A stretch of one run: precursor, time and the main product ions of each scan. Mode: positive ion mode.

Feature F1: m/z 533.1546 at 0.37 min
| Peak m/z | Abund |
| :--- | :--- |
| 170.033 | 4 |
| 182.032 | 15 |
| 191.038 | 38 |
| 200.044 | 16 |
| 251.059 | 4 |
| 261.029 | 6 |
| 263.061 | 30 |
| 272.065 | 42 |
| 279.038 | 9 |
| 281.071 | 24 |
| 321.049 | 11 |
| 344.086 | 11 |
| 353.091 | 41 |
| 354.093 | 4 |
| 362.096 | 100 |
| 363.063 | 5 |
| 363.096 | 7 |
| 381.070 | 4 |

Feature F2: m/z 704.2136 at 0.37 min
| Peak m/z | Abund |
| :--- | :--- |
| 145.049 | 5 |
| 163.060 | 13 |
| 272.064 | 3 |
| 325.113 | 6 |
| 353.091 | 7 |
| 362.096 | 37 |
| 365.105 | 100 |
| 366.108 | 6 |

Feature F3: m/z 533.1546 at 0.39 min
| Peak m/z | Abund |
| :--- | :--- |
| 182.034 | 21 |
| 191.039 | 36 |
| 200.044 | 30 |
| 242.054 | 4 |
| 254.053 | 5 |
| 261.029 | 8 |
| 263.059 | 28 |
| 272.064 | 48 |
| 273.067 | 5 |
| 279.039 | 13 |
| 281.070 | 19 |
| 321.049 | 18 |
| 332.088 | 5 |
| 344.084 | 11 |
| 353.091 | 43 |
| 362.096 | 100 |
| 363.054 | 4 |
| 363.096 | 12 |

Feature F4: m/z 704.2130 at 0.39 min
| Peak m/z | Abund |
| :--- | :--- |
| 145.050 | 5 |
| 163.060 | 13 |
| 272.065 | 4 |
| 325.113 | 5 |
| 353.092 | 6 |
| 362.097 | 42 |
| 365.105 | 100 |
| 366.109 | 6 |

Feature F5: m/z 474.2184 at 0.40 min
| Peak m/z | Abund |
| :--- | :--- |
| 86.098 | 24 |
| 117.051 | 4 |
| 132.102 | 100 |
| 132.150 | 3 |
| 133.106 | 10 |
| 145.050 | 14 |
| 147.076 | 4 |
| 170.995 | 3 |
| 173.992 | 4 |
| 214.112 | 5 |

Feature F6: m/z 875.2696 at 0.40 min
| Peak m/z | Abund |
| :--- | :--- |
| 353.089 | 3 |
| 362.097 | 100 |
| 363.099 | 9 |
| 533.155 | 13 |
| 533.653 | 4 |

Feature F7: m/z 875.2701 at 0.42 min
| Peak m/z | Abund |
| :--- | :--- |
| 353.091 | 5 |
| 362.097 | 100 |
| 363.100 | 7 |
| 533.154 | 10 |
| 533.655 | 6 |

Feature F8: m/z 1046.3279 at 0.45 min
| Peak m/z | Abund |
| :--- | :--- |
| 325.113 | 6 |
| 362.097 | 100 |
| 363.099 | 7 |
| 365.104 | 13 |
| 533.158 | 33 |
| 533.657 | 22 |
| 534.158 | 5 |

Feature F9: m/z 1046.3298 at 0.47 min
| Peak m/z | Abund |
| :--- | :--- |
| 163.059 | 4 |
| 325.110 | 5 |
| 362.097 | 100 |
| 363.097 | 8 |
| 365.105 | 10 |
| 533.155 | 32 |
| 533.655 | 16 |
| 534.161 | 6 |

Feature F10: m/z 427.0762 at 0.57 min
| Peak m/z | Abund |
| :--- | :--- |
| 97.029 | 6 |
| 98.969 | 6 |
| 138.054 | 6 |
| 158.997 | 8 |
| 170.999 | 6 |
| 177.005 | 24 |
| 189.006 | 15 |
| 191.042 | 8 |
| 195.010 | 9 |
| 201.007 | 9 |
| 203.018 | 7 |
| 219.016 | 14 |
| 237.027 | 14 |
| 261.028 | 75 |
| 279.039 | 100 |
| 280.045 | 8 |
| 307.033 | 6 |
| 321.046 | 14 |

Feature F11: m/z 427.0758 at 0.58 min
| Peak m/z | Abund |
| :--- | :--- |
| 98.977 | 8 |
| 124.991 | 11 |
| 158.999 | 8 |
| 161.011 | 7 |
| 170.995 | 9 |
| 177.006 | 23 |
| 189.008 | 9 |
| 194.993 | 6 |
| 201.007 | 13 |
| 203.025 | 12 |
| 207.016 | 9 |
| 219.021 | 19 |
| 237.027 | 24 |
| 261.026 | 67 |
| 262.027 | 10 |
| 279.041 | 100 |
| 297.046 | 7 |
| 321.051 | 10 |

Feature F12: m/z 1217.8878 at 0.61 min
| Peak m/z | Abund |
| :--- | :--- |
| 163.059 | 5 |
| 325.114 | 8 |
| 343.125 | 8 |
| 360.146 | 4 |
| 362.096 | 100 |
| 363.097 | 8 |
| 365.106 | 6 |
| 366.142 | 8 |
| 512.198 | 5 |
| 533.154 | 86 |
| 533.658 | 35 |
| 534.158 | 18 |
| 534.658 | 4 |
| 702.231 | 4 |
| 704.222 | 5 |
| 704.713 | 4 |
| 876.276 | 8 |
| 877.322 | 4 |

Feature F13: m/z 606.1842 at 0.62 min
| Peak m/z | Abund |
| :--- | :--- |
| 138.055 | 8 |
| 177.002 | 8 |
| 182.034 | 22 |
| 191.038 | 22 |
| 255.062 | 10 |
| 262.085 | 12 |
| 264.066 | 24 |
| 272.066 | 31 |
| 281.077 | 8 |
| 301.049 | 8 |
| 304.100 | 10 |
| 332.086 | 12 |
| 353.113 | 15 |
| 362.098 | 100 |
| 365.103 | 15 |
| 388.116 | 14 |
| 406.125 | 9 |
| 435.129 | 26 |

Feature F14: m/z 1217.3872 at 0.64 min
| Peak m/z | Abund |
| :--- | :--- |
| 204.085 | 4 |
| 325.118 | 5 |
| 343.120 | 4 |
| 360.148 | 5 |
| 361.161 | 5 |
| 362.097 | 100 |
| 363.101 | 11 |
| 365.102 | 11 |
| 533.154 | 76 |
| 533.653 | 32 |
| 534.159 | 9 |
| 534.657 | 5 |
| 535.145 | 4 |
| 704.215 | 9 |
| 704.713 | 3 |
| 705.206 | 3 |
| 876.291 | 9 |

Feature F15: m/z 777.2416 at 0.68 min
| Peak m/z | Abund |
| :--- | :--- |
| 271.950 | 5 |
| 277.001 | 9 |
| 289.048 | 6 |
| 295.012 | 9 |
| 332.088 | 5 |
| 362.096 | 72 |
| 363.099 | 8 |
| 365.108 | 7 |
| 397.039 | 16 |
| 427.129 | 7 |
| 433.021 | 26 |
| 433.094 | 6 |
| 435.022 | 14 |
| 435.126 | 100 |
| 436.126 | 9 |
| 445.540 | 5 |
| 542.548 | 6 |
| 619.108 | 5 |

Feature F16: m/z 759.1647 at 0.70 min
| Peak m/z | Abund |
| :--- | :--- |
| 261.029 | 25 |
| 279.038 | 63 |
| 321.048 | 57 |
| 362.092 | 21 |
| 365.112 | 13 |
| 393.065 | 19 |
| 397.058 | 8 |
| 417.045 | 35 |
| 419.064 | 11 |
| 435.060 | 43 |
| 436.061 | 13 |
| 437.051 | 10 |
| 483.103 | 100 |
| 484.105 | 18 |
| 524.077 | 7 |
| 603.140 | 84 |
| 604.158 | 15 |
| 605.149 | 9 |

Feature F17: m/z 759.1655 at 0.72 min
| Peak m/z | Abund |
| :--- | :--- |
| 207.018 | 9 |
| 261.024 | 20 |
| 279.040 | 15 |
| 297.051 | 10 |
| 321.050 | 65 |
| 322.056 | 13 |
| 365.108 | 11 |
| 393.070 | 17 |
| 417.048 | 33 |
| 418.048 | 9 |
| 435.059 | 65 |
| 437.058 | 10 |
| 441.085 | 11 |
| 483.102 | 100 |
| 484.107 | 11 |
| 543.124 | 9 |
| 603.142 | 50 |
| 604.141 | 12 |

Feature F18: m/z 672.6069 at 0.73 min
| Peak m/z | Abund |
| :--- | :--- |
| 110.037 | 6 |
| 182.027 | 6 |
| 191.039 | 22 |
| 200.041 | 21 |
| 261.026 | 12 |
| 263.062 | 16 |
| 272.066 | 65 |
| 281.070 | 13 |
| 321.045 | 22 |
| 323.066 | 6 |
| 344.085 | 11 |
| 353.096 | 29 |
| 354.112 | 7 |
| 362.098 | 100 |
| 365.106 | 7 |
| 393.067 | 9 |
| 423.082 | 5 |
| 622.043 | 10 |

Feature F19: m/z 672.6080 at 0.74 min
| Peak m/z | Abund |
| :--- | :--- |
| 170.030 | 8 |
| 191.042 | 6 |
| 200.044 | 28 |
| 261.032 | 7 |
| 263.056 | 22 |
| 272.063 | 36 |
| 279.039 | 12 |
| 281.071 | 20 |
| 302.087 | 6 |
| 321.047 | 15 |
| 344.084 | 13 |
| 353.090 | 33 |
| 354.094 | 10 |
| 362.098 | 100 |
| 363.092 | 11 |
| 381.068 | 5 |
| 483.116 | 9 |
| 622.030 | 6 |

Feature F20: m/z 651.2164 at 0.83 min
| Peak m/z | Abund |
| :--- | :--- |
| 172.020 | 6 |
| 227.030 | 7 |
| 261.027 | 16 |
| 279.040 | 6 |
| 321.049 | 18 |
| 329.029 | 5 |
| 337.105 | 100 |
| 337.949 | 7 |
| 338.105 | 32 |
| 351.048 | 6 |
| 357.045 | 5 |
| 365.104 | 16 |
| 367.109 | 6 |
| 405.914 | 5 |
| 438.992 | 6 |
| 468.456 | 5 |
| 506.987 | 5 |
| 604.083 | 5 |

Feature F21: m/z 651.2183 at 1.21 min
| Peak m/z | Abund |
| :--- | :--- |
| 157.103 | 6 |
| 261.023 | 6 |
| 309.114 | 6 |
| 312.998 | 8 |
| 313.199 | 5 |
| 337.102 | 100 |
| 338.107 | 31 |
| 356.422 | 7 |
| 367.431 | 5 |
| 381.001 | 6 |
| 394.322 | 6 |
| 400.862 | 10 |
| 454.438 | 7 |
| 455.948 | 5 |
| 465.882 | 6 |
| 497.480 | 5 |
| 512.935 | 8 |
| 622.031 | 10 |

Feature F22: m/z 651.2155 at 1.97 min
| Peak m/z | Abund |
| :--- | :--- |
| 124.040 | 5 |
| 262.919 | 5 |
| 302.013 | 6 |
| 306.027 | 7 |
| 337.103 | 100 |
| 338.105 | 25 |
| 338.210 | 5 |
| 339.106 | 5 |
| 354.986 | 5 |
| 363.893 | 5 |
| 379.328 | 5 |
| 406.103 | 5 |
| 450.948 | 5 |
| 470.359 | 6 |
| 492.911 | 5 |
| 602.045 | 7 |
| 622.090 | 6 |
| 623.054 | 5 |

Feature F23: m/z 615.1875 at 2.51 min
| Peak m/z | Abund |
| :--- | :--- |
| 301.069 | 10 |
| 302.079 | 4 |
| 316.018 | 3 |
| 317.041 | 3 |
| 329.060 | 3 |
| 337.104 | 100 |
| 338.106 | 25 |
| 339.110 | 6 |
| 394.056 | 3 |
| 431.077 | 3 |
| 433.345 | 4 |
| 471.863 | 4 |

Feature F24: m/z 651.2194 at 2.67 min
| Peak m/z | Abund |
| :--- | :--- |
| 284.922 | 4 |
| 337.104 | 100 |
| 338.107 | 16 |
| 352.862 | 4 |
| 358.824 | 4 |
| 415.959 | 6 |
| 438.862 | 4 |
| 449.841 | 4 |
| 454.918 | 5 |
| 466.695 | 4 |
| 489.138 | 5 |
| 498.018 | 4 |
| 514.022 | 5 |
| 521.136 | 5 |
| 522.965 | 5 |
| 543.137 | 5 |
| 582.933 | 4 |
| 622.025 | 12 |

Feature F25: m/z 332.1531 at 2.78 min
| Peak m/z | Abund |
| :--- | :--- |
| 105.033 | 28 |
| 106.037 | 6 |
| 116.996 | 7 |
| 149.027 | 5 |
| 149.060 | 100 |
| 150.063 | 21 |
| 173.009 | 7 |
| 179.022 | 5 |
| 192.998 | 5 |
| 193.924 | 5 |
| 214.924 | 4 |
| 216.084 | 7 |
| 224.912 | 4 |
| 250.183 | 7 |
| 275.148 | 4 |
| 306.884 | 4 |
| 311.185 | 5 |
| 312.914 | 6 |

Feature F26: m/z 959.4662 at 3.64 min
| Peak m/z | Abund |
| :--- | :--- |
| 161.092 | 5 |
| 183.149 | 21 |
| 184.154 | 11 |
| 211.146 | 19 |
| 213.114 | 6 |
| 286.174 | 100 |
| 287.183 | 9 |
| 337.100 | 9 |
| 708.336 | 6 |
| 729.350 | 10 |
| 742.631 | 7 |
| 787.624 | 11 |
| 809.957 | 7 |
| 845.735 | 7 |
| 858.389 | 9 |
| 858.465 | 8 |
| 858.962 | 6 |
| 859.397 | 8 |

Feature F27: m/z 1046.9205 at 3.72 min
| Peak m/z | Abund |
| :--- | :--- |
| 159.111 | 6 |
| 183.149 | 12 |
| 197.131 | 5 |
| 199.143 | 5 |
| 211.145 | 19 |
| 215.135 | 7 |
| 244.120 | 5 |
| 286.174 | 100 |
| 287.179 | 15 |
| 388.890 | 5 |
| 457.261 | 6 |
| 543.224 | 5 |
| 644.850 | 5 |
| 923.683 | 6 |
| 940.814 | 8 |
| 987.180 | 6 |
| 1022.149 | 6 |
| 1043.681 | 5 |

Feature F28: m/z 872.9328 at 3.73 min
| Peak m/z | Abund |
| :--- | :--- |
| 157.132 | 79 |
| 183.148 | 56 |
| 184.149 | 21 |
| 185.111 | 11 |
| 185.133 | 11 |
| 200.107 | 11 |
| 211.144 | 62 |
| 212.145 | 11 |
| 244.097 | 16 |
| 286.175 | 100 |
| 287.178 | 12 |
| 385.239 | 12 |
| 428.222 | 10 |
| 514.317 | 10 |
| 687.311 | 12 |
| 708.599 | 13 |
| 815.421 | 10 |
| 860.456 | 9 |

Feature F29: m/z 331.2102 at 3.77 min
| Peak m/z | Abund |
| :--- | :--- |
| 105.033 | 41 |
| 105.061 | 5 |
| 106.035 | 11 |
| 149.059 | 100 |
| 149.099 | 4 |
| 176.979 | 5 |
| 192.941 | 6 |
| 211.113 | 4 |
| 247.084 | 7 |
| 250.937 | 4 |
| 265.841 | 4 |
| 269.891 | 6 |
| 270.001 | 4 |
| 283.064 | 5 |
| 293.165 | 5 |
| 303.201 | 5 |
| 329.193 | 6 |
| 331.210 | 32 |

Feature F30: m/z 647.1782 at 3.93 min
| Peak m/z | Abund |
| :--- | :--- |
| 100.077 | 8 |
| 151.130 | 6 |
| 285.058 | 6 |
| 291.085 | 5 |
| 301.944 | 7 |
| 333.064 | 77 |
| 334.067 | 31 |
| 335.060 | 11 |
| 337.106 | 100 |
| 338.113 | 10 |
| 347.373 | 6 |
| 368.056 | 6 |
| 385.053 | 6 |
| 389.087 | 7 |
| 390.945 | 7 |
| 474.505 | 6 |
| 490.082 | 5 |
| 644.006 | 26 |

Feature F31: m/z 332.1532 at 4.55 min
| Peak m/z | Abund |
| :--- | :--- |
| 105.032 | 32 |
| 112.969 | 7 |
| 116.069 | 6 |
| 121.028 | 9 |
| 149.059 | 100 |
| 157.101 | 13 |
| 167.022 | 6 |
| 205.088 | 6 |
| 205.999 | 6 |
| 224.915 | 6 |
| 230.045 | 5 |
| 244.980 | 7 |
| 251.957 | 7 |
| 252.897 | 6 |
| 266.981 | 5 |
| 275.148 | 9 |
| 313.208 | 10 |
| 330.175 | 8 |

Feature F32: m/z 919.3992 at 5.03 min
| Peak m/z | Abund |
| :--- | :--- |
| 129.104 | 17 |
| 183.149 | 51 |
| 197.131 | 20 |
| 198.122 | 26 |
| 211.145 | 24 |
| 212.144 | 19 |
| 217.135 | 17 |
| 226.120 | 100 |
| 309.156 | 29 |
| 323.173 | 32 |
| 327.168 | 28 |
| 436.258 | 16 |
| 493.282 | 16 |
| 533.310 | 18 |
| 598.308 | 18 |
| 624.370 | 35 |
| 640.372 | 24 |
| 697.373 | 20 |

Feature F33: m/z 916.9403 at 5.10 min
| Peak m/z | Abund |
| :--- | :--- |
| 110.070 | 20 |
| 183.149 | 55 |
| 198.125 | 19 |
| 211.144 | 39 |
| 212.146 | 17 |
| 217.132 | 17 |
| 226.118 | 100 |
| 226.152 | 16 |
| 243.144 | 14 |
| 323.171 | 29 |
| 354.175 | 26 |
| 436.257 | 17 |
| 453.246 | 17 |
| 583.836 | 20 |
| 624.369 | 21 |
| 640.379 | 18 |
| 697.362 | 16 |
| 753.441 | 16 |

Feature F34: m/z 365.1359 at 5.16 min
| Peak m/z | Abund |
| :--- | :--- |
| 105.036 | 12 |
| 167.025 | 7 |
| 176.885 | 8 |
| 179.076 | 6 |
| 183.066 | 9 |
| 187.060 | 7 |
| 188.994 | 7 |
| 191.896 | 6 |
| 197.055 | 7 |
| 201.075 | 10 |
| 216.070 | 8 |
| 219.090 | 13 |
| 236.938 | 7 |
| 237.100 | 100 |
| 238.959 | 7 |
| 255.115 | 7 |
| 298.102 | 7 |
| 355.212 | 7 |

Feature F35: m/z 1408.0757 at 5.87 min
| Peak m/z | Abund |
| :--- | :--- |
| 84.082 | 100 |
| 86.097 | 68 |
| 120.078 | 55 |
| 129.100 | 92 |
| 242.185 | 51 |
| 244.088 | 43 |
| 437.193 | 47 |
| 985.154 | 47 |
| 1386.100 | 43 |
| 1395.832 | 47 |
| 1396.112 | 46 |
| 1403.514 | 39 |
| 1404.179 | 45 |
| 1404.590 | 48 |
| 1406.134 | 52 |
| 1406.203 | 66 |
| 1406.325 | 56 |
| 1406.450 | 55 |

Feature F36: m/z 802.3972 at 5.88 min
| Peak m/z | Abund |
| :--- | :--- |
| 124.016 | 6 |
| 152.071 | 8 |
| 194.120 | 5 |
| 211.032 | 5 |
| 220.035 | 26 |
| 250.039 | 5 |
| 327.138 | 5 |
| 337.273 | 100 |
| 338.275 | 11 |
| 388.036 | 5 |
| 430.109 | 6 |
| 500.471 | 5 |
| 557.302 | 5 |
| 558.462 | 5 |
| 597.596 | 5 |
| 622.029 | 6 |
| 655.434 | 5 |
| 671.281 | 5 |

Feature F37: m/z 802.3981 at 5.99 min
| Peak m/z | Abund |
| :--- | :--- |
| 109.103 | 6 |
| 122.062 | 9 |
| 140.068 | 16 |
| 152.069 | 23 |
| 170.080 | 13 |
| 188.094 | 9 |
| 220.034 | 9 |
| 294.072 | 13 |
| 337.274 | 100 |
| 338.276 | 25 |
| 538.290 | 25 |
| 539.293 | 15 |
| 556.303 | 90 |
| 557.307 | 27 |
| 586.310 | 6 |
| 587.331 | 6 |
| 604.317 | 6 |
| 605.333 | 6 |

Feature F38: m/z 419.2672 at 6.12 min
| Peak m/z | Abund |
| :--- | :--- |
| 211.100 | 14 |
| 229.110 | 16 |
| 247.121 | 57 |
| 248.126 | 8 |
| 265.131 | 100 |
| 266.135 | 9 |
| 283.141 | 15 |

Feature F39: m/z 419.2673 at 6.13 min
| Peak m/z | Abund |
| :--- | :--- |
| 211.099 | 11 |
| 229.112 | 19 |
| 247.122 | 48 |
| 248.126 | 7 |
| 265.131 | 100 |
| 266.134 | 11 |
| 283.146 | 13 |
| 401.256 | 4 |

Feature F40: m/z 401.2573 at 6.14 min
| Peak m/z | Abund |
| :--- | :--- |
| 127.019 | 5 |
| 149.063 | 8 |
| 159.003 | 5 |
| 211.102 | 15 |
| 229.118 | 10 |
| 247.081 | 6 |
| 247.121 | 41 |
| 248.124 | 5 |
| 249.153 | 9 |
| 265.132 | 100 |
| 266.136 | 9 |
| 283.148 | 6 |
| 285.058 | 4 |
| 291.158 | 6 |
| 307.148 | 5 |
| 333.948 | 4 |
| 385.282 | 5 |
| 399.312 | 6 |

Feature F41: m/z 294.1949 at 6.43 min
| Peak m/z | Abund |
| :--- | :--- |
| 99.020 | 7 |
| 131.004 | 17 |
| 133.099 | 7 |
| 149.010 | 26 |
| 153.009 | 7 |
| 167.027 | 15 |
| 179.002 | 7 |
| 210.928 | 7 |
| 223.051 | 24 |
| 227.046 | 7 |
| 231.098 | 8 |
| 239.135 | 29 |
| 240.136 | 10 |
| 257.151 | 9 |
| 258.139 | 7 |
| 275.152 | 100 |
| 275.242 | 8 |
| 276.170 | 8 |

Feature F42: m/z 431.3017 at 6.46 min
| Peak m/z | Abund |
| :--- | :--- |
| 95.088 | 8 |
| 112.029 | 20 |
| 131.001 | 37 |
| 149.012 | 29 |
| 167.022 | 72 |
| 203.111 | 35 |
| 223.049 | 100 |
| 224.049 | 11 |
| 239.132 | 16 |
| 257.142 | 40 |
| 257.211 | 12 |
| 275.152 | 76 |
| 276.154 | 10 |
| 293.161 | 43 |
| 294.196 | 25 |
| 331.179 | 61 |
| 349.189 | 68 |
| 350.197 | 9 |

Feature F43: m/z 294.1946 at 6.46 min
| Peak m/z | Abund |
| :--- | :--- |
| 112.990 | 6 |
| 131.001 | 26 |
| 149.012 | 29 |
| 167.022 | 38 |
| 223.048 | 13 |
| 239.132 | 18 |
| 257.141 | 26 |
| 257.209 | 6 |
| 275.152 | 100 |
| 276.157 | 11 |
| 279.148 | 4 |

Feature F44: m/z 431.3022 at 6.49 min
| Peak m/z | Abund |
| :--- | :--- |
| 109.103 | 12 |
| 131.001 | 27 |
| 149.013 | 47 |
| 167.022 | 23 |
| 203.108 | 16 |
| 223.048 | 68 |
| 224.047 | 8 |
| 227.042 | 9 |
| 239.130 | 16 |
| 257.141 | 29 |
| 275.152 | 100 |
| 276.163 | 12 |
| 293.164 | 50 |
| 294.196 | 13 |
| 331.178 | 40 |
| 332.182 | 11 |
| 349.192 | 47 |
| 350.192 | 27 |

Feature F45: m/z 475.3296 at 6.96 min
| Peak m/z | Abund |
| :--- | :--- |
| 239.132 | 14 |
| 257.143 | 21 |
| 258.148 | 5 |
| 275.153 | 100 |
| 276.156 | 13 |
| 293.163 | 51 |
| 294.169 | 8 |
| 311.171 | 6 |

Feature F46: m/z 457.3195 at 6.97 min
| Peak m/z | Abund |
| :--- | :--- |
| 239.133 | 13 |
| 257.141 | 23 |
| 258.143 | 3 |
| 275.153 | 100 |
| 276.157 | 14 |
| 277.188 | 4 |
| 293.163 | 49 |
| 294.168 | 9 |
| 311.171 | 5 |

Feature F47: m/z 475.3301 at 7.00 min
| Peak m/z | Abund |
| :--- | :--- |
| 239.130 | 7 |
| 257.141 | 25 |
| 258.145 | 5 |
| 275.153 | 100 |
| 276.156 | 10 |
| 293.163 | 47 |
| 294.173 | 5 |
| 311.176 | 5 |

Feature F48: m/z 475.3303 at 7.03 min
| Peak m/z | Abund |
| :--- | :--- |
| 239.134 | 14 |
| 257.142 | 28 |
| 258.147 | 5 |
| 275.152 | 100 |
| 276.159 | 15 |
| 293.165 | 41 |
| 294.169 | 7 |
| 311.176 | 10 |

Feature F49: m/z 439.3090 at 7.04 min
| Peak m/z | Abund |
| :--- | :--- |
| 239.132 | 13 |
| 257.143 | 16 |
| 258.142 | 3 |
| 275.153 | 100 |
| 276.158 | 15 |
| 293.164 | 37 |
| 294.164 | 7 |
| 295.168 | 4 |
| 311.171 | 5 |

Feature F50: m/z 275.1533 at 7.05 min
| Peak m/z | Abund |
| :--- | :--- |
| 97.969 | 2 |
| 128.992 | 1 |
| 147.036 | 1 |
| 159.039 | 1 |
| 165.023 | 1 |
| 165.042 | 3 |
| 167.061 | 2 |
| 167.926 | 1 |
| 172.084 | 1 |
| 187.069 | 1 |
| 207.104 | 1 |
| 239.131 | 21 |
| 240.137 | 3 |
| 257.143 | 25 |
| 258.145 | 7 |
| 259.151 | 2 |
| 259.178 | 2 |
| 275.152 | 100 |

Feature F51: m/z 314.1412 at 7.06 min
| Peak m/z | Abund |
| :--- | :--- |
| 90.952 | 4 |
| 99.044 | 4 |
| 105.034 | 27 |
| 149.058 | 34 |
| 155.015 | 4 |
| 165.033 | 6 |
| 239.133 | 21 |
| 255.121 | 5 |
| 256.103 | 5 |
| 257.140 | 23 |
| 258.145 | 7 |
| 267.082 | 4 |
| 271.104 | 7 |
| 275.153 | 100 |
| 276.158 | 4 |
| 291.127 | 8 |
| 293.162 | 37 |
| 311.173 | 4 |

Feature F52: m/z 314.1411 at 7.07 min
| Peak m/z | Abund |
| :--- | :--- |
| 98.959 | 7 |
| 105.033 | 39 |
| 149.058 | 28 |
| 177.008 | 6 |
| 179.051 | 7 |
| 229.049 | 6 |
| 239.130 | 23 |
| 247.117 | 6 |
| 257.142 | 31 |
| 258.155 | 6 |
| 269.081 | 6 |
| 271.100 | 9 |
| 275.155 | 100 |
| 276.164 | 8 |
| 277.188 | 7 |
| 291.135 | 7 |
| 293.162 | 49 |
| 309.130 | 6 |

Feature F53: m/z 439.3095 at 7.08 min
| Peak m/z | Abund |
| :--- | :--- |
| 105.032 | 5 |
| 140.067 | 5 |
| 149.058 | 5 |
| 157.043 | 6 |
| 205.925 | 5 |
| 213.021 | 4 |
| 257.141 | 21 |
| 271.163 | 5 |
| 275.151 | 100 |
| 276.155 | 8 |
| 290.974 | 7 |
| 293.164 | 40 |
| 294.177 | 4 |
| 311.181 | 6 |
| 325.091 | 4 |
| 362.044 | 5 |
| 385.221 | 6 |
| 403.078 | 5 |

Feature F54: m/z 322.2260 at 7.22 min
| Peak m/z | Abund |
| :--- | :--- |
| 96.091 | 5 |
| 109.103 | 7 |
| 112.031 | 8 |
| 112.992 | 6 |
| 131.003 | 19 |
| 149.009 | 46 |
| 167.022 | 46 |
| 185.031 | 9 |
| 211.206 | 9 |
| 223.047 | 17 |
| 267.167 | 17 |
| 268.166 | 5 |
| 285.177 | 35 |
| 285.213 | 4 |
| 285.244 | 7 |
| 286.174 | 5 |
| 303.184 | 100 |
| 304.187 | 21 |

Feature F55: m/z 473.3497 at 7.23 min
| Peak m/z | Abund |
| :--- | :--- |
| 112.029 | 16 |
| 131.002 | 21 |
| 149.012 | 32 |
| 167.022 | 32 |
| 211.205 | 10 |
| 217.127 | 51 |
| 223.050 | 76 |
| 267.161 | 12 |
| 285.175 | 33 |
| 285.245 | 21 |
| 303.185 | 100 |
| 304.192 | 13 |
| 321.194 | 23 |
| 322.226 | 52 |
| 322.729 | 14 |
| 359.209 | 71 |
| 360.213 | 14 |
| 377.220 | 59 |

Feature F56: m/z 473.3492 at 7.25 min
| Peak m/z | Abund |
| :--- | :--- |
| 112.027 | 19 |
| 131.002 | 16 |
| 149.013 | 16 |
| 167.023 | 27 |
| 217.127 | 25 |
| 223.050 | 62 |
| 267.161 | 11 |
| 285.174 | 27 |
| 303.184 | 100 |
| 304.187 | 8 |
| 321.195 | 19 |
| 322.223 | 40 |
| 322.729 | 9 |
| 341.199 | 7 |
| 359.210 | 33 |
| 360.213 | 8 |
| 377.222 | 26 |
| 378.219 | 7 |

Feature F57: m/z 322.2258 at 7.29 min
| Peak m/z | Abund |
| :--- | :--- |
| 95.081 | 8 |
| 116.987 | 8 |
| 125.986 | 8 |
| 131.001 | 32 |
| 134.996 | 11 |
| 149.011 | 15 |
| 167.024 | 27 |
| 192.997 | 7 |
| 205.070 | 10 |
| 213.093 | 7 |
| 225.015 | 7 |
| 267.164 | 31 |
| 279.106 | 9 |
| 283.161 | 9 |
| 285.170 | 20 |
| 293.166 | 9 |
| 301.166 | 21 |
| 303.183 | 100 |

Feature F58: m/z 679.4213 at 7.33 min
| Peak m/z | Abund |
| :--- | :--- |
| 267.162 | 33 |
| 285.173 | 35 |
| 303.183 | 100 |
| 304.189 | 16 |
| 321.194 | 28 |
| 329.203 | 16 |
| 341.199 | 22 |
| 351.253 | 22 |
| 359.211 | 47 |
| 360.215 | 14 |
| 365.131 | 11 |
| 375.253 | 23 |
| 376.262 | 10 |
| 377.221 | 20 |
| 397.185 | 12 |
| 569.408 | 23 |
| 570.405 | 12 |
| 587.416 | 12 |

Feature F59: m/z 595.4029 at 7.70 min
| Peak m/z | Abund |
| :--- | :--- |
| 317.178 | 65 |
| 318.184 | 7 |
| 335.190 | 100 |
| 336.195 | 17 |

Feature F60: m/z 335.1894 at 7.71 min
| Peak m/z | Abund |
| :--- | :--- |
| 116.984 | 9 |
| 122.973 | 8 |
| 140.984 | 31 |
| 146.993 | 9 |
| 150.062 | 9 |
| 156.993 | 8 |
| 157.017 | 10 |
| 167.001 | 11 |
| 174.994 | 17 |
| 179.021 | 8 |
| 185.010 | 11 |
| 189.009 | 14 |
| 205.053 | 9 |
| 214.051 | 7 |
| 317.179 | 96 |
| 318.182 | 17 |
| 333.149 | 18 |
| 335.189 | 100 |

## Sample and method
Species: Homo sapiens
Acquired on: maXis
This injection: extract: methanol-water (4:1); clinical group: healthy; material: breast milk; method: positive ESI, C18 RP-UPLC, maXis Impact, 5 uL injection
